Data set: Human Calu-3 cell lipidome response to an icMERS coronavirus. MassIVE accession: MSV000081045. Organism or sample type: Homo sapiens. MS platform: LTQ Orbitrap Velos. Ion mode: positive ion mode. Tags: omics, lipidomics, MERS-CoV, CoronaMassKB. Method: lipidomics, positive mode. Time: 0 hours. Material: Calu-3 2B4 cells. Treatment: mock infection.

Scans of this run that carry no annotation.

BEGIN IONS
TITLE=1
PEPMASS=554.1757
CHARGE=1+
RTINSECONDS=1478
123.0399 3
150.1027 4
253.2014 3
276.1778 6
297.2718 5
371.1619 13
373.2437 5
407.3709 8
411.1828 3
433.4753 4
438.0539 4
449.4358 4
468.3212 4
469.1605 22
471.4691 4
487.8554 3
491.6887 6
494.3154 15
496.3398 15
506.4878 5
508.3693 4
509.4793 17
510.5935 10
518.7723 5
534.9125 5
535.7095 12
536.4623 100
537.4688 83
END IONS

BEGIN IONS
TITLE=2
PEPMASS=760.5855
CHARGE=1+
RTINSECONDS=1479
183.9661 100
280.9719 3
282.0341 4
283.0795 2
299.7973 2
339.4091 2
429.1793 5
430.0730 3
431.2316 5
477.5345 2
496.4442 2
504.1306 9
505.0986 7
506.0439 6
507.8431 2
547.3163 3
588.5160 2
606.6428 2
636.7388 3
639.5575 2
675.1570 4
676.1079 5
701.5042 3
702.8245 3
717.0584 2
742.7065 4
743.5657 11
744.3212 3
END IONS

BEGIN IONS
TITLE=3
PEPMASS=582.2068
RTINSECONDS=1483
206.9508 1
223.0185 8
283.3453 4
297.0459 2
355.0192 5
371.0766 100
476.0070 1
497.1969 4
501.6892 2
508.6189 1
519.1433 12
522.8466 2
524.3187 5
525.7534 1
537.3129 5
546.4545 2
564.3038 10
565.3657 17
566.2200 1
577.9567 1
END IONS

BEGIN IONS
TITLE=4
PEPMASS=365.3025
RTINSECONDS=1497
96.9966 9
123.0224 5
125.1469 7
138.8815 4
151.1328 4
175.1150 5
179.1227 4
190.9926 6
209.0942 4
233.1801 8
249.1979 7
260.9732 6
267.3051 4
281.0710 7
282.8747 5
287.2129 5
289.3571 5
291.0030 4
305.2438 16
307.2616 9
309.2653 14
322.2931 4
323.3976 8
329.3807 17
337.4186 4
347.3006 100
348.2271 32
349.0915 5
END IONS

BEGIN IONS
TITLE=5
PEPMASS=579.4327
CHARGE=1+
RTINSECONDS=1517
301.2010 100
302.2188 12
376.3205 3
392.3641 1
459.0965 1
478.4622 2
481.4020 2
494.2863 1
495.4275 1
496.4243 52
505.4955 1
519.3010 3
521.3482 2
524.4452 9
537.5019 1
538.6191 1
541.4227 1
543.5228 2
561.6138 8
562.5383 5
563.4913 1
564.2239 1
571.0219 7
END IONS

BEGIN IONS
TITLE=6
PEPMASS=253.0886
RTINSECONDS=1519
59.0370 4
81.0876 4
83.0967 5
95.1314 6
97.0725 3
98.9991 3
111.0793 8
123.0715 8
125.0871 3
137.0789 7
150.9999 5
165.1693 6
168.9898 6
175.0741 4
176.9314 4
179.1974 4
192.9744 34
194.9910 17
196.0371 11
197.0507 14
199.1782 4
207.1139 11
211.0363 52
217.1263 21
221.1493 5
225.1484 6
235.1712 100
236.1086 11
END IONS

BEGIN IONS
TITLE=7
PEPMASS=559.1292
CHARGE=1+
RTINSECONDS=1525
128.9534 5
131.8638 3
139.1266 3
153.8315 2
162.0347 3
208.1098 3
279.8660 3
301.9858 3
359.9267 3
361.1056 3
364.1439 3
513.4589 3
537.5929 3
559.1303 100
END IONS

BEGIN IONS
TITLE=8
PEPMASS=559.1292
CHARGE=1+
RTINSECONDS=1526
285.1690 7
307.2179 11
311.3554 8
313.1263 8
327.2265 13
329.2081 7
330.2582 8
352.1617 8
353.8387 8
361.2768 12
366.3826 10
367.1792 7
386.3111 7
447.4323 7
465.3723 12
474.0417 43
475.0057 8
485.1597 9
499.4661 27
500.7430 15
501.5421 10
502.3635 8
513.2424 20
514.2548 9
540.5298 44
541.4658 100
550.0886 17
550.6942 17
END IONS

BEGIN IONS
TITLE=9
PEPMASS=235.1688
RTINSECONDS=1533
97.1024 6
105.0844 7
109.1319 4
113.0340 8
119.0751 2
123.1089 5
128.9680 15
133.1781 3
136.1667 2
136.9891 4
138.0406 4
161.2090 5
165.0877 6
166.9480 6
171.1080 3
175.0670 6
176.1244 7
177.1452 7
179.0930 30
180.0417 7
189.2231 3
191.1925 6
193.0518 43
194.2141 3
199.7623 3
217.1704 100
217.9985 3
219.1351 10
END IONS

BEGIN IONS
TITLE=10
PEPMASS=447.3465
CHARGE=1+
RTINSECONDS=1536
99.1128 32
123.0273 6
141.0097 96
148.9988 11
177.1509 4
207.0682 8
253.1787 7
259.1998 5
262.1816 8
286.9495 8
287.8894 12
289.1573 100
303.1572 5
307.2365 37
329.7375 12
363.2118 6
365.3742 4
370.4478 6
387.1694 8
388.2006 8
389.3426 27
403.1751 7
417.4294 5
421.1669 5
429.4537 99
430.6596 46
431.2662 49
439.2901 16
END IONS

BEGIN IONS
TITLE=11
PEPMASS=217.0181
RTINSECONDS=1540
90.1139 1
95.0858 2
111.0436 7
155.0699 35
157.0969 4
173.0808 22
175.1116 3
187.0034 2
199.0963 4
217.0177 100
END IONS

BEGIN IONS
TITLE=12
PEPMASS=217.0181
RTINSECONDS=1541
95.0599 7
107.0986 2
114.0450 3
115.1275 4
121.1409 5
129.9415 2
135.1291 6
147.1806 7
155.1190 64
155.9385 2
157.1151 89
158.1094 3
159.1697 3
161.1841 11
173.0571 100
174.2027 4
175.1047 11
183.1145 5
198.2006 1
199.0934 91
END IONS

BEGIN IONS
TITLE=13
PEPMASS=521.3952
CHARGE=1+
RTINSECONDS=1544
165.0132 9
184.0179 7
207.0310 5
215.0762 5
277.2797 6
321.3655 5
327.2159 7
329.1986 6
379.2494 9
387.1721 5
389.3610 5
401.3954 7
405.3007 9
419.4738 6
433.4116 6
436.1338 6
437.1914 15
448.1300 6
461.1985 41
462.4655 7
463.5170 23
467.3977 6
469.4171 5
485.3496 7
486.5008 5
503.4279 100
504.4383 56
512.8983 9
END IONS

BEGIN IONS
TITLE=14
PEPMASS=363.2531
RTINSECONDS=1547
99.1324 20
120.9252 5
149.0014 17
179.8741 4
195.2023 4
219.1478 8
221.1822 7
243.2077 4
245.2339 8
247.1346 39
251.2335 9
257.3001 4
261.2950 9
265.1524 26
266.1684 6
279.0816 7
287.1182 6
293.2528 5
301.2327 5
302.1386 4
303.1978 8
305.2359 9
307.2274 10
308.1974 5
317.3354 11
319.2802 7
345.2910 100
346.2066 23
END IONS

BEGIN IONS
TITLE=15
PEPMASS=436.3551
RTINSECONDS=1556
122.9904 4
124.9312 12
156.0806 4
184.1160 14
209.0918 4
259.2756 6
296.1112 7
322.8456 15
325.0851 8
347.3566 5
351.0430 22
352.0251 11
373.0575 6
376.2944 11
377.4045 15
378.3433 19
381.4019 6
390.1952 10
391.3829 100
393.1896 12
395.2920 6
400.3580 4
401.4218 6
407.4694 5
418.4233 74
419.4506 52
420.4527 7
428.7934 12
END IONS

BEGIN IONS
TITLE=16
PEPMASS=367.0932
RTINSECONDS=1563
109.0338 7
111.0251 8
123.0818 27
125.0593 7
137.1438 11
139.1414 6
165.0525 10
179.2012 5
193.2428 6
205.2454 6
211.2271 4
221.2761 5
247.2512 5
251.2195 5
265.2322 5
279.2558 5
280.2908 5
283.1702 5
307.3043 19
309.0758 71
311.2692 17
321.3357 7
323.3641 10
325.3666 8
331.3972 18
340.0785 17
349.2885 100
350.2974 11
END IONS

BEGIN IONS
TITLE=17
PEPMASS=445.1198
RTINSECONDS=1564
128.9527 28
147.0632 17
149.0465 19
165.1636 17
341.0168 100
359.0280 56
359.6551 20
374.9161 21
END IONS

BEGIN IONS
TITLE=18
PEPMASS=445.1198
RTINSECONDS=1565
104.9888 2
121.0791 2
123.0109 3
141.0898 2
195.1109 2
207.0374 3
215.1968 3
217.1640 2
307.1404 14
311.1993 2
316.2238 2
319.2098 2
321.2771 2
341.0546 4
347.0943 3
359.0797 2
359.9794 5
371.3548 3
387.2044 4
389.3256 3
400.3294 2
401.1681 5
409.0325 3
417.3831 2
427.1907 33
427.7974 3
429.0582 100
437.3575 5
END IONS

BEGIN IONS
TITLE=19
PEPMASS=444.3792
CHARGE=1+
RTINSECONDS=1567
238.1299 4
257.1140 5
262.9813 5
323.1684 9
327.3625 10
340.2491 8
349.3652 5
357.2951 7
359.2487 28
363.4184 12
371.3816 4
376.3747 5
381.2677 5
384.3383 18
385.2151 22
386.0944 4
387.1082 9
389.1845 5
399.4598 6
400.4474 12
401.4309 6
402.4426 5
409.0251 9
426.2020 30
427.3361 39
428.2827 8
429.1753 41
444.3800 100
END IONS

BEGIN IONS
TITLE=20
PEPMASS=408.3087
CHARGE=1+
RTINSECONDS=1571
169.0623 3
206.1586 5
220.1954 27
221.0488 100
222.0921 17
248.1391 6
249.1856 28
250.1869 69
266.0770 60
294.1789 3
327.1613 34
334.3658 7
348.4241 6
349.2410 6
350.3967 3
351.3563 5
362.3097 63
363.2003 69
365.2491 2
367.2925 3
373.3632 5
376.0834 3
378.2552 2
390.2829 25
391.3714 22
392.3064 3
399.8713 4
406.3944 36
END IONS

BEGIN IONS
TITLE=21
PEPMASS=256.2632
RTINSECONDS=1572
97.0924 1
102.1422 1
125.0728 1
134.9241 1
138.0422 1
156.0334 1
161.0089 1
165.0775 1
172.1645 2
187.1196 1
196.2031 1
196.9130 1
198.1588 3
199.0026 1
200.1506 1
209.0369 1
212.2703 1
213.0890 2
214.0988 3
220.1803 2
221.1980 9
226.1853 1
238.2216 12
239.1874 13
256.2610 100
END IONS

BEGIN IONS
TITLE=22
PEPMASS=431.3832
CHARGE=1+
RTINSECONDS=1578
98.9837 100
103.9496 3
109.1020 4
110.8761 3
128.9528 5
138.9397 4
149.0416 6
150.9701 4
154.8662 4
158.0365 4
180.8435 4
189.8551 3
208.9524 21
210.9492 10
228.2122 4
311.2936 17
312.2974 65
343.0153 9
361.0244 9
425.9906 4
431.3892 41
END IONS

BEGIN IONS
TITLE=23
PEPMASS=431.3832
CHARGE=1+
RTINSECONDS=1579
149.0458 6
163.0174 15
173.0193 29
191.0945 7
208.1367 5
209.0219 14
210.9626 4
226.1553 7
228.2172 18
244.0419 100
311.3439 8
312.2697 30
318.9639 22
320.8945 33
321.9781 5
343.0164 14
371.1737 4
372.0511 5
373.0780 6
385.3683 4
386.3107 7
387.0109 5
388.4550 4
389.3189 4
404.0745 4
413.3215 12
414.3428 9
415.2823 7
END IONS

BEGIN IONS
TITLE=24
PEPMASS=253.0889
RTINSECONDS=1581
109.0874 6
113.1365 3
123.0892 15
125.0704 7
126.9037 3
128.9436 8
137.0902 7
138.0705 4
164.1455 3
169.0464 12
175.1012 7
177.0715 9
179.1718 3
181.2027 4
183.1391 6
193.0547 30
195.0770 20
196.0686 9
196.9102 8
207.1624 10
209.0517 4
210.9974 51
217.2721 11
218.0471 4
221.2350 5
225.2450 9
235.1536 100
236.0744 19
END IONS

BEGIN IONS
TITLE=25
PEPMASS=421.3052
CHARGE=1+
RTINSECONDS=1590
109.1363 4
111.0474 2
123.0304 2
154.9497 6
168.1501 2
205.1711 2
211.1067 2
235.2588 2
287.3113 4
291.2913 5
295.3342 3
299.2828 3
321.2358 2
333.2479 4
339.3544 2
349.3821 2
360.6713 3
361.3397 10
362.2629 4
363.3439 5
375.3338 7
376.3114 100
377.3080 2
378.2645 4
398.4214 3
403.4374 78
404.3141 18
405.3109 3
END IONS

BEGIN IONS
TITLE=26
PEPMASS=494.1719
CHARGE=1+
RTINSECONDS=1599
163.0801 5
222.1373 5
223.9902 5
252.2980 5
328.2428 5
336.3018 4
354.3351 4
381.2031 4
391.3490 5
406.4463 4
407.3643 4
409.0838 18
431.1506 5
432.3146 8
433.4872 8
434.3618 17
436.2328 14
436.9251 5
438.3286 5
439.5270 7
445.5304 4
448.3795 6
449.4552 12
450.4691 4
458.5219 12
475.5389 32
476.3683 100
477.4622 14
END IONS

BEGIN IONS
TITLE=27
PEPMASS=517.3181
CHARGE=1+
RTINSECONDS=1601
117.1119 11
122.8552 10
169.1891 10
219.0195 9
271.1898 19
280.2005 9
321.1956 19
323.2592 78
351.2546 13
433.0287 34
441.2530 12
443.2865 18
457.2738 43
458.0744 10
459.2667 18
461.0784 13
475.1192 10
481.4416 19
482.2387 34
483.4662 17
488.3060 11
491.1808 20
496.3708 15
499.4185 100
500.3044 22
501.3494 12
503.2524 15
509.4443 13
END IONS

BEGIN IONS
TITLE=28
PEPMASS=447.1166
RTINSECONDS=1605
99.1008 2
140.9932 7
149.0011 1
289.1676 11
307.1928 3
341.0867 1
342.9608 3
361.0777 2
389.3940 2
391.3392 1
403.3163 1
411.3360 2
429.3854 11
430.2993 3
431.0922 100
END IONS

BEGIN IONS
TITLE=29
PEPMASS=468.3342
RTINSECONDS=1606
132.9507 2
142.0266 4
155.0109 8
183.9872 2
217.0319 2
294.3149 54
295.3181 35
296.0217 2
296.3218 100
312.3254 21
313.3289 16
314.3322 56
329.3419 2
393.2942 5
394.2973 18
446.9488 2
447.2404 2
450.3243 51
468.3347 68
END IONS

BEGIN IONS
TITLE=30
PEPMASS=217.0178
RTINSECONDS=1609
85.0389 1
89.0633 4
111.0110 20
114.0754 3
121.0993 7
129.0945 9
130.0334 2
134.9847 6
147.0534 5
155.0725 87
157.0410 90
157.9898 14
159.0433 2
161.0894 25
173.0906 91
173.9043 2
175.1623 25
199.0289 100
END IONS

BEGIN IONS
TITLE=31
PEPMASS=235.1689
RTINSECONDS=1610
83.0766 2
109.0910 13
111.1161 6
119.0083 3
121.0308 3
123.0830 22
127.1177 4
137.9253 4
147.1051 5
151.1056 24
156.8902 3
161.1619 12
164.0617 2
165.1524 15
171.1032 4
173.0092 6
175.1054 26
176.0043 12
177.0905 21
179.1522 62
189.2066 33
193.0561 81
194.1485 10
199.0842 7
207.1359 14
217.0979 100
217.9628 18
219.1140 10
END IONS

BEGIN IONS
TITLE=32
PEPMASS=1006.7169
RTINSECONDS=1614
241.2077 22
255.1996 21
259.1822 35
273.2474 52
277.2097 90
291.1433 67
295.3154 100
333.2863 31
351.2946 31
481.4615 21
503.4796 25
507.3807 22
515.5174 35
523.5522 22
529.5095 19
531.5236 28
533.4252 19
535.3992 20
543.5538 26
549.3846 35
567.5008 28
591.6043 32
623.5831 34
627.6142 72
641.5603 61
645.5812 48
659.6710 35
989.7649 42
END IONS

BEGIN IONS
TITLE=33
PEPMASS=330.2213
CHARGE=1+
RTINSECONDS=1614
92.0969 25
98.9834 30
128.9532 100
148.0965 34
156.0085 24
156.9225 21
160.0458 23
177.1226 29
268.2980 34
270.2433 47
312.3254 96
END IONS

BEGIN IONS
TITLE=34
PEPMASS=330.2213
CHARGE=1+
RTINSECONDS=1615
130.0231 6
148.9955 11
185.0302 8
203.0372 6
207.1418 16
209.0386 8
234.1631 9
244.9987 14
247.9288 6
253.0504 51
254.0170 20
255.0050 34
256.2540 6
268.2950 6
269.2970 9
270.1889 65
271.0074 8
272.1484 13
273.2615 6
277.2714 8
285.1611 10
287.1980 15
295.1799 11
302.2222 9
309.3422 6
312.2945 100
313.2429 66
322.0526 6
END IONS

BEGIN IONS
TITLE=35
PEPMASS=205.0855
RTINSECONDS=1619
73.0813 5
117.0604 23
118.0764 9
121.0638 11
124.9874 6
135.0658 80
145.0142 6
146.1197 22
148.0147 64
149.0984 49
161.9863 16
163.0360 100
164.1806 65
165.1129 22
177.1405 18
178.0898 10
187.1528 79
188.0650 23
END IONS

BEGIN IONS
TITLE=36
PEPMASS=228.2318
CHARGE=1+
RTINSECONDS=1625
97.1101 4
102.0418 5
114.0205 7
122.0916 7
123.0059 7
128.1105 21
128.8272 3
133.0861 7
146.9366 15
153.0002 2
158.1760 6
159.1783 6
168.2096 20
169.0202 12
171.2118 9
175.1710 8
182.1628 26
183.1975 4
184.0075 5
185.1369 14
186.1755 8
186.9617 14
193.0938 64
210.1899 100
211.1479 57
212.2460 3
END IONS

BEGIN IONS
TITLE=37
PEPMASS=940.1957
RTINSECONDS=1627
317.3133 2
340.0677 9
519.5516 3
538.1911 6
565.5418 2
566.2181 100
571.5092 3
584.1953 25
586.4103 3
588.0546 3
597.5187 4
655.2089 2
675.6913 3
697.6041 3
733.9447 2
820.6431 3
842.6431 3
853.6712 11
854.8334 5
855.8479 3
862.5910 5
877.6072 4
880.7278 2
897.0499 3
909.0015 4
911.1167 5
922.8974 21
924.6670 2
END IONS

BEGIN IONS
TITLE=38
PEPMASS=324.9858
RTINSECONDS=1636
81.0220 4
83.1073 4
95.1213 5
109.1474 4
111.1434 7
121.0657 4
123.1323 11
137.1526 10
139.0702 7
149.0175 9
165.2083 4
167.1171 4
177.1430 4
185.2098 4
191.2428 11
193.2068 4
197.2360 6
213.1875 4
241.1507 7
249.2429 8
251.2787 4
265.0853 7
267.2652 10
269.2955 6
279.2491 9
289.3361 25
307.2935 100
308.2135 4
END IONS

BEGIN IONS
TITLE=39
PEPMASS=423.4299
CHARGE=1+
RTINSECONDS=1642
140.0577 41
141.0951 2
151.1067 1
169.0402 1
225.1643 2
237.2212 1
261.9984 1
263.2556 1
285.1952 1
297.3038 1
301.2794 2
321.2276 1
325.2427 1
338.0927 2
339.0466 2
348.3639 1
349.3529 5
363.3761 2
365.3345 1
366.3686 1
367.2834 2
377.3912 1
378.4493 2
405.4020 24
406.3141 6
407.3028 1
414.8038 1
423.4282 100
END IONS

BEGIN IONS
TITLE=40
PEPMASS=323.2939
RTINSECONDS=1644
95.0850 52
97.1005 38
109.0645 21
109.1009 85
111.1168 15
113.0594 100
123.0800 40
123.1167 79
127.0750 31
135.1164 15
137.0956 45
137.1323 77
141.0910 21
151.1112 23
151.1483 59
155.1069 34
165.1273 25
165.1633 33
169.1223 16
179.1423 23
183.1388 22
193.1595 20
225.1850 19
249.2198 15
264.9867 29
277.2889 30
305.2824 34
323.2895 75
END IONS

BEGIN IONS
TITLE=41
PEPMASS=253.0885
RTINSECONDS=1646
81.0946 3
84.0366 3
97.0830 5
98.9183 3
109.1410 5
111.1292 4
123.0848 6
128.8949 7
137.0958 5
138.9974 4
140.9898 2
151.0750 7
155.0883 3
163.0616 2
165.1700 11
168.0231 5
169.0115 10
174.9842 6
178.8931 8
192.9901 36
194.9855 22
196.0402 5
197.1376 7
207.1371 11
211.0500 46
217.1783 10
235.2007 100
236.1729 9
END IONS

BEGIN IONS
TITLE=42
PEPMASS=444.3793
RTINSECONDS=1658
93.0168 5
155.0180 6
248.2223 5
258.2290 6
278.1418 6
295.7853 12
300.3379 13
311.3873 22
312.2394 5
322.2301 8
341.0598 5
356.2848 7
359.1588 12
371.2523 5
373.3340 6
381.2531 5
384.8920 11
386.4730 10
387.1685 13
388.4055 12
400.9958 13
402.1637 7
402.8168 13
426.4203 64
427.3820 55
429.0246 100
429.6855 6
436.3999 9
END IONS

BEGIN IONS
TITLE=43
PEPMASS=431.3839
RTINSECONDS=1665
98.9838 100
128.9535 12
149.0448 5
208.9527 37
210.9501 16
215.9616 4
229.8179 4
311.2953 6
312.2986 20
320.9180 7
339.4086 5
343.0145 19
361.0260 17
370.4301 5
372.9633 7
383.8735 5
392.2610 5
400.2282 5
END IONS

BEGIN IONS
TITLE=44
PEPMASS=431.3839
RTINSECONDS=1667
163.1160 9
173.1277 19
175.1169 4
181.1551 8
191.1556 5
193.1065 8
198.2013 14
209.0562 15
211.1722 6
226.2021 6
227.1821 12
228.1344 49
229.2513 5
244.0864 100
272.2561 9
311.3306 4
312.3815 14
319.0253 14
320.9366 33
340.3121 4
342.0586 5
343.0479 20
371.3077 5
372.8974 9
385.7318 6
413.3172 19
414.2589 10
415.2633 7
END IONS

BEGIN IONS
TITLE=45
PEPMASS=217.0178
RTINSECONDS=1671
95.0126 2
111.0489 20
115.0969 4
123.0943 2
129.0665 7
129.9739 5
135.0736 1
137.0512 3
143.1785 8
147.1243 2
155.0938 76
157.0631 63
158.0456 10
171.1017 4
173.1126 100
175.1282 12
175.8708 6
199.1208 99
200.0999 10
215.1187 5
END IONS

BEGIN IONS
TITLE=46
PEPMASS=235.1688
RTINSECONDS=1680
95.1229 5
104.9407 3
109.1197 17
111.1225 2
123.0610 5
129.0056 11
133.0191 10
134.9960 14
138.0931 2
139.0588 5
147.1212 7
150.9750 15
153.0364 3
161.0097 6
165.2034 36
175.1590 10
175.9934 2
177.0220 3
179.1393 65
189.1055 11
190.9998 13
192.9928 80
194.0674 2
207.1158 4
208.0822 4
217.0712 100
218.0503 8
219.0198 4
END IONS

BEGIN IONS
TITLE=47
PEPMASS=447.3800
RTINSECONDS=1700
85.0274 19
140.9743 74
148.9515 8
205.1370 8
226.0850 8
289.2336 100
294.3310 23
303.3624 5
307.2349 48
332.2734 6
347.3066 8
362.2166 7
363.2516 11
387.2900 10
389.1939 18
390.2564 7
391.3614 5
400.1048 6
401.6838 6
402.3643 5
403.4108 6
405.2251 13
412.4848 6
429.3976 70
430.4559 34
431.1424 78
432.0504 6
438.6508 6
END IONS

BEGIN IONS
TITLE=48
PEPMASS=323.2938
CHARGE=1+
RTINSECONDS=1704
95.0851 58
97.1006 26
109.1010 100
111.1166 24
113.0595 80
123.0803 40
123.1167 89
127.0750 26
137.0961 30
137.1323 75
141.0909 21
151.1121 29
151.1480 74
155.1065 36
165.1271 20
165.1636 31
169.1225 22
179.1425 22
179.1788 19
183.1385 21
193.1576 16
193.1949 24
197.1537 17
264.9883 21
277.2882 38
287.2737 24
305.2835 54
323.2911 84
END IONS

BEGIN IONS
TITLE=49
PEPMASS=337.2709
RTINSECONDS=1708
111.0724 4
121.0269 5
123.1043 4
125.0746 8
148.0341 4
151.1902 9
163.1186 12
165.1060 9
167.1666 7
183.0299 5
193.1489 9
195.1859 4
209.1695 5
213.2716 6
221.2636 11
223.1658 6
225.1100 7
239.2321 9
249.2070 7
253.3129 7
277.2024 13
280.2010 5
291.3434 24
293.2153 7
296.3113 5
307.3631 62
319.3500 100
320.1883 31
END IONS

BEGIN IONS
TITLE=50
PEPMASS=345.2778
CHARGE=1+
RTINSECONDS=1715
80.9700 3
137.0332 2
144.8939 2
176.9470 2
183.1887 2
187.0857 3
193.1486 3
201.0612 100
202.1670 6
203.0371 7
204.2248 2
215.2411 7
219.1353 15
221.1356 2
229.1205 2
243.1826 2
257.2622 2
261.1660 11
263.0350 5
275.2713 5
287.0793 6
299.1027 2
301.1422 9
303.1572 2
327.3030 25
328.1772 4
336.3969 12
337.2928 2
END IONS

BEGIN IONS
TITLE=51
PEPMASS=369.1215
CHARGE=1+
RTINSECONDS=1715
96.9004 3
106.0858 3
109.0999 4
123.1152 4
128.9535 7
134.0102 3
147.0654 34
149.0446 100
149.9745 2
167.0550 12
206.9760 6
215.0217 3
223.0059 3
225.0385 4
281.0508 56
299.0612 34
319.0114 2
327.0777 9
340.3574 31
341.3602 21
369.1243 8
END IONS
